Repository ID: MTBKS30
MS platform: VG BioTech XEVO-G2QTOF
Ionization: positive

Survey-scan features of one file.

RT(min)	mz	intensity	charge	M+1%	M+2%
3.76	935.257	4.5e2	-	-	-
3.77	448.105	8.8e2	1	46	-
3.77	295.102	9.8e2	-	-	-
3.77	448.094	8.8e2	-	-	-
3.77	259.080	5.0e2	-	-	-
3.77	263.148	4.9e2	-	-	-
3.78	417.170	4.6e2	-	-	-
3.78	434.151	6.8e2	-	-	-
3.78	127.038	3.6e2	-	-	-
3.78	97.028	4.2e2	-	-	-
3.78	224.164	6.7e2	-	-	-
3.79	186.954	3.8e2	-	-	-
3.79	435.149	3.8e2	-	-	-
3.79	440.248	8.5e2	-	-	-
3.79	434.159	4.4e2	-	-	-
3.79	186.961	3.8e2	-	-	-
3.80	224.165	5.4e2	-	-	-
3.80	145.049	4.5e2	-	-	-
3.80	449.113	3.7e2	-	-	-
3.81	934.247	4.0e2	-	-	-
3.81	169.977	5.6e2	-	-	-
3.81	128.950	4.2e2	-	-	-
3.84	933.272	9.2e2	1	33	-
3.84	933.255	6.2e2	-	-	-
3.85	934.254	3.7e2	-	-	-
3.86	963.272	4.0e2	1	73	-
3.86	186.957	4.5e2	-	-	-
3.87	111.020	7.5e2	-	-	-
3.87	933.280	4.2e2	-	-	-
3.87	110.020	5.2e2	-	-	-
3.88	158.004	6.2e2	-	-	-
3.88	648.217	5.1e2	1	33	-
3.89	614.182	5.3e2	-	-	-
3.90	1275.213	4.0e2	-	-	-
3.90	649.118	8.3e2	-	-	-
3.90	110.020	4.4e2	-	-	-
3.90	1221.316	7.0e2	-	-	-
3.90	1274.231	4.6e2	-	-	-
3.91	630.132	4.8e2	-	-	-
3.91	665.080	5.1e2	-	-	-
3.91	440.255	3.6e2	-	-	-
3.92	129.054	4.1e2	-	-	-
3.92	325.056	4.8e2	-	-	-
3.93	649.114	9.4e2	-	-	-
3.94	1275.209	3.6e2	-	-	-
3.94	169.979	3.8e2	-	-	-
3.94	467.106	6.5e2	-	-	-
3.94	649.135	3.9e2	-	-	-
3.97	186.955	4.4e2	-	-	-
3.97	158.005	6.5e2	-	-	-
3.98	304.055	5.7e2	-	-	-
3.99	128.951	4.2e2	-	-	-
3.99	130.007	3.6e2	-	-	-
4.00	252.087	9.9e2	-	-	-
4.00	112.018	3.9e2	-	-	-
4.01	465.090	4.3e2	-	-	-
4.01	163.037	4.1e2	-	-	-
4.01	130.969	4.4e2	-	-	-
4.02	154.992	4.3e2	-	-	-
4.03	110.020	5.1e2	-	-	-
4.03	612.157	4.5e2	-	-	-
4.03	163.040	3.8e2	-	-	-
4.06	186.956	6.0e2	-	-	-
4.06	169.977	4.9e2	-	-	-
4.07	465.103	1.0e3	-	-	-
4.07	611.171	4.9e2	-	-	-
4.07	413.341	5.2e2	-	-	-
4.07	182.190	8.7e2	-	-	-
4.08	413.334	5.8e2	1	28	-
4.08	950.548	4.1e2	1	42	-
4.08	612.162	3.6e2	-	-	-
4.08	463.325	6.8e2	-	-	-
4.08	411.320	4.3e2	-	-	-
4.08	395.328	4.2e2	-	-	-
4.08	555.366	3.6e2	-	-	-
4.08	591.392	6.7e2	-	-	-
4.08	377.315	6.1e2	-	-	-
4.08	611.151	5.0e2	-	-	-
4.09	597.172	7.2e2	-	-	-
4.09	311.240	4.6e2	-	-	-
4.09	377.326	4.5e2	-	-	-
4.09	463.336	4.0e2	1	39	-
4.09	112.018	4.8e2	-	-	-
4.09	591.385	6.5e2	1	36	-
4.09	329.243	4.5e2	-	-	-
4.09	413.345	4.4e2	-	-	-
4.09	411.326	5.2e2	-	-	-
4.09	158.001	5.0e2	-	-	-
4.09	311.231	4.1e2	-	-	-
4.10	128.951	6.6e2	-	-	-
4.10	169.976	4.2e2	-	-	-
4.10	465.106	8.6e2	-	-	-
4.11	481.113	4.1e2	1	21	-
4.13	186.960	3.6e2	-	-	-
4.13	450.105	4.2e2	-	-	-
4.14	169.976	5.3e2	-	-	-
4.15	130.008	3.9e2	-	-	-
4.16	175.150	3.8e2	-	-	-
4.16	163.036	3.7e2	-	-	-
4.19	171.991	3.8e2	-	-	-
4.19	633.136	5.6e2	-	-	-
4.19	129.056	4.0e2	-	-	-
4.19	633.113	5.1e2	-	-	-
4.19	1189.318	4.4e2	-	-	-
4.19	598.183	4.3e2	-	-	-
4.20	1243.219	3.8e2	1	48	-
4.20	621.346	4.4e2	1	29	-
4.21	614.139	4.0e2	-	-	-
4.21	289.063	5.7e2	1	19	-
4.22	317.064	5.2e2	-	-	-
4.22	633.120	5.2e2	-	-	-
4.23	455.263	3.6e2	-	-	-
4.23	177.054	4.4e2	-	-	-
4.23	112.016	4.2e2	-	-	-
4.24	128.953	3.8e2	-	-	-
4.24	110.020	6.4e2	-	-	-
4.25	435.161	4.0e2	-	-	-
4.26	169.977	5.8e2	-	-	-
4.26	288.056	4.3e2	-	-	-
4.26	130.967	6.8e2	-	-	-
4.26	592.300	5.2e2	1	35	-
4.27	186.956	5.6e2	-	-	-
4.27	592.287	6.6e2	-	-	-
4.27	158.003	7.0e2	-	-	-
4.27	611.158	4.0e2	-	-	-
4.27	608.292	4.0e2	-	-	-
4.28	130.009	3.9e2	-	-	-
4.28	596.179	5.5e2	-	-	-
4.28	209.154	5.7e2	-	-	-
4.28	583.218	5.3e2	-	-	-
4.28	596.164	5.0e2	-	-	-
4.28	185.083	4.2e2	-	-	-
4.29	592.292	6.4e2	1	31	-
4.29	163.039	3.9e2	-	-	-
4.29	163.041	3.9e2	-	-	-
4.30	186.957	4.5e2	-	-	-
4.30	209.155	5.9e2	-	-	-
4.30	255.158	5.5e2	-	-	-
4.31	341.138	4.3e2	-	-	-
4.32	169.979	5.8e2	-	-	-
4.33	592.295	3.8e2	-	-	-
4.34	169.980	5.3e2	-	-	-
4.34	404.190	4.6e2	-	-	-
4.35	236.140	3.6e2	1	23	-
4.35	469.262	5.8e2	-	-	-
4.36	141.091	5.7e2	1	15	-
4.36	487.272	4.4e2	-	-	-
4.37	191.144	1.0e3	-	-	-
4.37	567.228	4.7e2	1	31	-
4.37	133.101	5.5e2	-	-	-
4.38	449.111	9.5e2	-	-	-
4.38	585.230	8.9e2	-	-	-
4.38	209.155	4.8e2	-	-	-
4.38	567.229	4.1e2	-	-	-
4.38	586.245	5.1e2	-	-	-
4.39	585.251	5.4e2	-	-	-
4.39	449.114	4.3e2	-	-	-
4.39	112.017	3.7e2	-	-	-
4.40	595.167	3.7e2	-	-	-
4.40	186.958	3.8e2	-	-	-
4.41	158.003	7.4e2	1	8	-
4.42	141.091	7.4e2	-	-	-
4.42	112.019	4.4e2	-	-	-
4.42	287.060	3.6e2	-	-	-
4.44	169.977	5.5e2	-	-	-
4.45	209.154	6.3e2	1	16	-
4.45	130.008	4.4e2	-	-	-
4.45	549.222	4.4e2	-	-	-
4.46	130.967	5.2e2	-	-	-
4.47	110.020	5.3e2	-	-	-
4.48	592.296	7.2e2	1	36	-
4.49	186.956	4.3e2	-	-	-
4.49	112.017	3.8e2	-	-	-
4.49	711.269	4.7e2	1	53	-
4.50	191.143	6.6e2	-	-	-
4.50	110.021	5.9e2	-	-	-
4.50	567.223	3.8e2	1	20	-
4.51	592.281	4.5e2	-	-	-
4.51	191.142	4.8e2	-	-	-
4.51	577.303	6.1e2	-	-	-
4.52	592.303	4.8e2	-	-	-
4.52	169.977	4.4e2	-	-	-
4.52	594.311	4.7e2	-	-	-
4.52	576.305	9.3e2	-	-	-
4.52	381.137	4.8e2	-	-	-
4.53	193.160	8.0e2	-	-	-
4.53	739.352	4.2e2	1	46	-
4.53	373.221	7.9e2	-	-	-
4.54	193.155	8.3e2	-	-	-
4.54	193.164	6.4e2	-	-	-
4.54	551.226	5.2e2	-	-	-
4.54	551.246	5.1e2	1	33	-
4.54	169.085	3.6e2	-	-	-
4.55	130.968	6.3e2	-	-	-
4.55	373.224	5.0e2	-	-	-
4.55	128.952	4.4e2	-	-	-
4.55	567.229	3.6e2	1	31	-
4.55	592.284	4.8e2	-	-	-
4.55	551.237	5.1e2	1	41	-
4.55	739.362	4.2e2	-	-	-
4.56	549.208	4.0e2	-	-	-
4.56	569.230	3.6e2	-	-	-
4.56	130.011	4.0e2	-	-	-
4.56	624.278	3.7e2	-	-	-
4.56	373.223	3.7e2	-	-	-
4.57	583.223	4.6e2	-	-	-
4.58	549.217	7.9e2	-	-	-
4.58	592.295	6.8e2	-	-	-
4.59	583.217	4.9e2	-	-	-
4.59	549.202	3.7e2	-	-	-
4.60	583.227	4.4e2	-	-	-
4.60	549.225	3.8e2	-	-	-
4.60	110.022	3.6e2	-	-	-
4.61	112.018	6.0e2	-	-	-
4.61	422.207	4.5e2	-	-	-
4.62	592.292	6.3e2	-	-	-
4.62	591.283	9.2e2	-	-	-
4.62	423.256	6.6e2	-	-	-
4.62	422.200	4.7e2	-	-	-
4.62	592.301	4.4e2	-	-	-
4.64	591.279	4.5e2	-	-	-
4.64	451.248	5.8e2	-	-	-
4.64	186.957	4.7e2	-	-	-
4.64	549.211	4.0e2	-	-	-
4.65	441.293	3.9e2	-	-	-
4.65	243.088	4.6e2	-	-	-
4.66	459.293	3.7e2	-	-	-
4.66	169.979	5.2e2	-	-	-
4.68	592.302	5.0e2	-	-	-
4.71	569.241	7.0e2	-	-	-
4.71	143.071	6.2e2	-	-	-
4.71	443.282	4.0e2	-	-	-
4.71	471.278	3.8e2	-	-	-
4.71	453.260	8.1e2	1	31	-
4.71	435.252	7.7e2	1	29	-
4.71	453.266	8.6e2	1	29	-
4.71	267.175	4.7e2	-	-	-
4.71	408.260	6.3e2	1	22	-
4.71	552.246	4.3e2	-	-	-
4.71	425.278	3.6e2	-	-	-
4.72	409.162	5.5e2	-	-	-
4.72	425.268	4.6e2	-	-	-
4.72	130.009	3.8e2	-	-	-
4.73	110.020	4.6e2	-	-	-
4.73	457.201	6.6e2	-	-	-
4.74	112.020	4.6e2	-	-	-
4.74	453.256	4.3e2	-	-	-
4.74	130.964	3.8e2	-	-	-
4.75	457.208	1.0e3	1	13	-
4.75	128.951	3.6e2	-	-	-
4.75	439.195	5.6e2	-	-	-
4.75	169.980	3.8e2	-	-	-
4.75	186.957	3.8e2	-	-	-
4.76	191.143	8.1e2	1	18	-
4.76	437.255	4.5e2	-	-	-
4.77	551.224	5.6e2	1	17	-
4.77	453.260	7.4e2	-	-	-
4.77	487.272	3.8e2	-	-	-
4.78	569.244	8.7e2	-	-	-
4.78	489.284	5.2e2	-	-	-
4.78	151.075	5.4e2	-	-	-
4.78	472.278	4.2e2	-	-	-
4.78	169.978	5.2e2	-	-	-
4.79	533.219	3.7e2	-	-	-
4.79	681.311	5.4e2	-	-	-
4.79	187.097	7.4e2	-	-	-
4.79	489.295	5.4e2	-	-	-
4.80	441.305	5.8e2	-	-	-
4.80	170.092	4.2e2	-	-	-
4.80	435.261	4.0e2	-	-	-
4.81	624.295	6.8e2	-	-	-
4.81	489.279	4.5e2	-	-	-
4.81	607.275	5.3e2	-	-	-
4.81	459.311	4.1e2	-	-	-
4.82	299.163	4.9e2	-	-	-
4.82	624.285	9.1e2	-	-	-
4.82	471.267	5.9e2	1	28	-
4.82	423.294	3.6e2	-	-	-
4.82	441.302	6.1e2	-	-	-
4.82	570.248	4.1e2	-	-	-
4.83	624.274	6.8e2	-	-	-
4.84	405.274	3.9e2	-	-	-
4.84	549.215	4.0e2	-	-	-
4.84	423.289	4.5e2	-	-	-
4.85	624.297	4.8e2	-	-	-
4.85	606.278	7.0e2	-	-	-
4.85	441.295	5.1e2	-	-	-
4.85	186.958	3.6e2	-	-	-
4.87	175.149	4.6e2	-	-	-
4.87	551.230	4.1e2	-	-	-
4.87	169.977	4.4e2	-	-	-
4.87	648.210	3.7e2	-	-	-
4.87	130.008	4.0e2	-	-	-
4.87	441.299	3.8e2	-	-	-
4.87	606.268	4.1e2	-	-	-
4.87	119.085	3.9e2	-	-	-
4.87	191.143	3.8e2	-	-	-
4.88	128.951	4.6e2	-	-	-
4.88	593.311	3.6e2	-	-	-
4.88	537.245	4.2e2	-	-	-
4.88	593.303	3.8e2	-	-	-
4.89	135.114	4.2e2	-	-	-
4.89	792.342	3.6e2	-	-	-
4.89	460.232	8.2e2	-	-	-
4.90	810.339	6.4e2	-	-	-
4.90	608.286	6.2e2	-	-	-
4.90	567.233	4.1e2	-	-	-
4.90	592.291	3.8e2	-	-	-
4.91	590.283	4.2e2	-	-	-
4.91	309.219	3.8e2	-	-	-
4.91	608.281	4.3e2	-	-	-
4.91	327.236	7.0e2	-	-	-
4.91	565.211	4.0e2	-	-	-
4.91	423.302	5.2e2	-	-	-
4.91	424.290	4.0e2	-	-	-
4.91	442.296	3.6e2	-	-	-
4.92	309.224	7.0e2	-	-	-
4.92	442.304	7.7e2	1	40	-
4.93	328.234	4.3e2	-	-	-
4.93	547.202	3.8e2	-	-	-
4.93	442.299	6.3e2	-	-	-
4.95	112.018	5.1e2	-	-	-
4.96	405.282	6.2e2	-	-	-
4.96	110.019	5.2e2	-	-	-
4.96	365.148	5.1e2	-	-	-
4.96	425.272	6.8e2	-	-	-
4.97	812.357	1.0e3	-	-	-
4.97	365.141	9.6e2	-	-	-
4.97	792.338	5.9e2	-	-	-
4.97	576.301	7.1e2	-	-	-
4.97	453.260	5.6e2	1	20	-
4.97	807.397	3.9e2	-	-	-
4.98	346.250	4.0e2	-	-	-
4.98	606.267	9.8e2	-	-	-
4.98	626.294	5.7e2	-	-	-
4.98	406.289	4.0e2	-	-	-
4.98	825.412	6.0e2	1	64	-
4.98	881.388	4.0e2	-	-	-
4.98	789.421	3.8e2	-	-	-
4.98	807.416	6.1e2	-	-	-
4.98	607.279	4.4e2	-	-	-
4.98	792.353	4.3e2	-	-	-
4.98	205.075	6.1e2	-	-	-
4.98	625.314	4.3e2	-	-	-
4.98	299.234	3.6e2	-	-	-
4.99	186.958	4.5e2	-	-	-
4.99	813.355	3.7e2	-	-	-
4.99	365.148	5.7e2	-	-	-
4.99	424.291	4.8e2	-	-	-
4.99	551.233	9.5e2	-	-	-
4.99	645.371	4.8e2	1	33	-
4.99	625.269	7.8e2	-	-	-
4.99	812.331	6.9e2	-	-	-
4.99	825.440	5.5e2	1	39	-
4.99	127.037	4.9e2	-	-	-
4.99	112.018	4.5e2	-	-	-
4.99	187.060	9.5e2	-	-	-
4.99	459.302	9.1e2	-	-	-
4.99	606.251	5.6e2	-	-	-
4.99	626.275	5.2e2	-	-	-
4.99	169.978	4.4e2	-	-	-
4.99	627.358	3.9e2	-	-	-
4.99	328.236	5.5e2	-	-	-
5.00	789.403	4.5e2	-	-	-
5.00	846.491	3.8e2	-	-	-
5.00	867.417	5.4e2	1	50	-
5.00	423.298	8.9e2	-	-	-
5.00	405.282	7.3e2	-	-	-
5.00	442.300	6.7e2	-	-	-
5.00	427.327	5.0e2	1	28	-
5.00	536.250	4.5e2	-	-	-
5.00	567.225	4.2e2	-	-	-
5.00	127.040	6.4e2	-	-	-
5.00	437.269	4.9e2	-	-	-
5.00	553.248	4.9e2	-	-	-
5.00	645.360	4.3e2	-	-	-
5.00	420.185	3.8e2	-	-	-
5.01	309.219	7.6e2	-	-	-
5.01	453.261	3.9e2	1	42	-
5.01	755.322	3.8e2	-	-	-
5.01	328.241	5.4e2	-	-	-
5.01	442.310	4.8e2	-	-	-
5.02	754.311	6.3e2	-	-	-
5.02	459.310	5.6e2	-	-	-
5.02	365.147	4.7e2	-	-	-
5.02	441.314	5.8e2	-	-	-
5.03	405.277	6.8e2	-	-	-
5.03	437.262	6.2e2	-	-	-
5.03	438.187	3.9e2	-	-	-
5.03	535.232	6.0e2	-	-	-
5.03	186.960	3.6e2	-	-	-
5.04	128.951	3.8e2	-	-	-
5.04	423.287	8.1e2	-	-	-
5.04	453.263	5.0e2	-	-	-
5.04	551.240	5.7e2	1	35	-
5.05	130.008	3.8e2	-	-	-
5.05	455.266	8.5e2	-	-	-
5.05	437.253	3.7e2	-	-	-
5.05	112.018	5.3e2	-	-	-
5.05	648.305	4.9e2	-	-	-
